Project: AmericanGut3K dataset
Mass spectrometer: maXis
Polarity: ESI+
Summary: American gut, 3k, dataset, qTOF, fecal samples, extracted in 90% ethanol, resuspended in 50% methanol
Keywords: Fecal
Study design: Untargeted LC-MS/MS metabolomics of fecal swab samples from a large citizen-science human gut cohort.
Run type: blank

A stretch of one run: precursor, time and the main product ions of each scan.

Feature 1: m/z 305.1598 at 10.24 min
[91.054,0.07]
[104.008,0.17]
[147.017,0.07]
[149.131,0.08]
[170.033,0.20]
[172.073,0.08]
[282.046,0.09]
[286.133,0.08]
[303.149,0.12]
[305.159,1.00]

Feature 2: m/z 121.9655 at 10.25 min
[106.064,0.03]
[121.966,1.00]

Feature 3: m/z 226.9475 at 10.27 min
[83.056,0.03]
[83.085,0.03]
[90.976,1.00]
[108.948,0.05]
[158.964,0.39]
[184.184,0.03]
[198.124,0.03]

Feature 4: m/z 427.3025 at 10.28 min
[90.974,0.22]
[162.994,0.06]
[167.010,0.05]
[210.062,0.04]
[214.024,0.05]
[216.105,0.04]
[357.156,0.05]
[365.194,0.08]
[425.281,0.05]
[427.302,1.00]

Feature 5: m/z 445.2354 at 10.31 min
[90.977,0.08]
[170.031,0.08]
[198.018,0.09]
[377.252,0.08]
[399.233,0.14]
[407.007,0.10]
[442.395,0.11]
[443.301,0.34]
[443.329,0.41]
[445.238,1.00]

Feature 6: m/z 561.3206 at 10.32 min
[81.031,0.07]
[90.977,0.09]
[135.006,0.08]
[171.999,0.06]
[226.954,0.08]
[333.976,0.06]
[515.301,0.08]
[559.382,1.00]
[559.512,0.55]
[561.323,0.80]

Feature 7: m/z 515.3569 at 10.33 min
[117.094,0.07]
[125.093,0.07]
[239.107,0.08]
[317.073,0.06]
[348.969,0.06]
[469.302,0.08]
[473.204,0.10]
[485.794,0.09]
[513.378,0.11]
[515.356,1.00]

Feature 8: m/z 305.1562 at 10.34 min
[87.978,0.10]
[91.051,0.09]
[113.058,0.12]
[114.066,0.07]
[168.040,0.08]
[190.021,0.25]
[214.998,0.09]
[258.006,0.10]
[302.302,0.09]
[305.158,1.00]

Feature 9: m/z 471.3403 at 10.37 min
[81.071,0.08]
[233.030,0.08]
[235.799,0.08]
[301.006,0.11]
[451.383,0.11]
[468.538,0.19]
[469.337,0.12]
[469.421,0.15]
[469.793,0.11]
[471.333,1.00]

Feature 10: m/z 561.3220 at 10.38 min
[226.957,0.13]
[228.954,0.08]
[322.958,0.09]
[423.015,0.08]
[495.014,0.10]
[495.469,0.09]
[515.313,0.08]
[559.381,1.00]
[559.520,0.67]
[561.325,0.93]

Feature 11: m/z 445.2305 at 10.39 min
[149.020,0.16]
[153.092,0.15]
[170.034,0.25]
[226.957,0.13]
[291.117,0.19]
[360.969,0.17]
[399.230,0.20]
[439.284,0.15]
[443.206,0.19]
[443.331,1.00]

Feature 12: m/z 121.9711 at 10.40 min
[81.055,1.00]

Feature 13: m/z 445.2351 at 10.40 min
[80.948,0.11]
[87.977,0.15]
[124.086,0.13]
[319.017,0.17]
[378.968,0.13]
[387.161,0.15]
[399.245,0.13]
[403.013,0.11]
[404.988,0.18]
[443.303,1.00]

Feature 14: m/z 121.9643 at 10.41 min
[80.939,0.04]
[83.060,0.04]
[95.082,0.04]
[121.966,1.00]

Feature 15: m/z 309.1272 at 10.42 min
[90.974,0.15]
[106.951,0.08]
[131.957,0.08]
[172.985,0.12]
[208.136,0.10]
[248.111,0.09]
[249.261,0.09]
[268.302,0.09]
[275.194,0.08]
[309.131,1.00]

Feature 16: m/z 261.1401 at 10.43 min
[90.973,1.00]
[107.972,0.78]
[126.028,0.50]
[158.958,0.70]
[159.088,0.50]
[183.163,0.50]
[189.098,0.70]
[193.004,0.43]
[218.134,0.30]
[243.120,0.43]

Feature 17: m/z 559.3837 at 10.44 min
[148.007,0.08]
[158.965,0.13]
[168.998,0.09]
[226.953,0.10]
[390.968,0.08]
[425.071,0.09]
[500.218,0.10]
[515.304,0.12]
[515.343,0.21]
[559.378,1.00]

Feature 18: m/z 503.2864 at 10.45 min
[162.999,0.11]
[227.170,0.08]
[233.028,0.08]
[260.261,0.11]
[347.150,0.08]
[401.984,0.12]
[457.273,0.26]
[500.489,0.09]
[501.335,0.20]
[503.279,1.00]

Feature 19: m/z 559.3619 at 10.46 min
[87.043,1.00]
[173.155,0.48]
[189.016,0.50]
[220.977,0.47]
[325.083,0.50]
[326.034,0.73]
[330.227,0.47]
[515.317,0.97]
[539.432,0.50]
[556.436,0.87]

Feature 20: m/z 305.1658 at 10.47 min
[87.978,0.38]
[113.058,0.32]
[155.965,0.50]
[167.805,0.30]
[168.039,1.00]
[169.021,0.41]
[170.032,0.67]
[190.019,0.75]
[212.239,0.80]
[213.243,0.67]

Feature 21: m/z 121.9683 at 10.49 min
[80.941,0.05]
[82.055,0.06]
[121.965,1.00]

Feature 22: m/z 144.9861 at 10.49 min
[121.966,1.00]
[131.961,0.14]
[144.982,0.23]

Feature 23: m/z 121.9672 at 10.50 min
[121.940,0.03]
[121.966,1.00]
[122.098,0.15]

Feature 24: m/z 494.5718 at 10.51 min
[87.045,0.11]
[133.099,0.09]
[158.962,0.30]
[242.287,0.09]
[351.038,0.09]
[356.957,0.13]
[359.003,0.12]
[427.083,0.11]
[451.102,0.15]
[494.567,1.00]
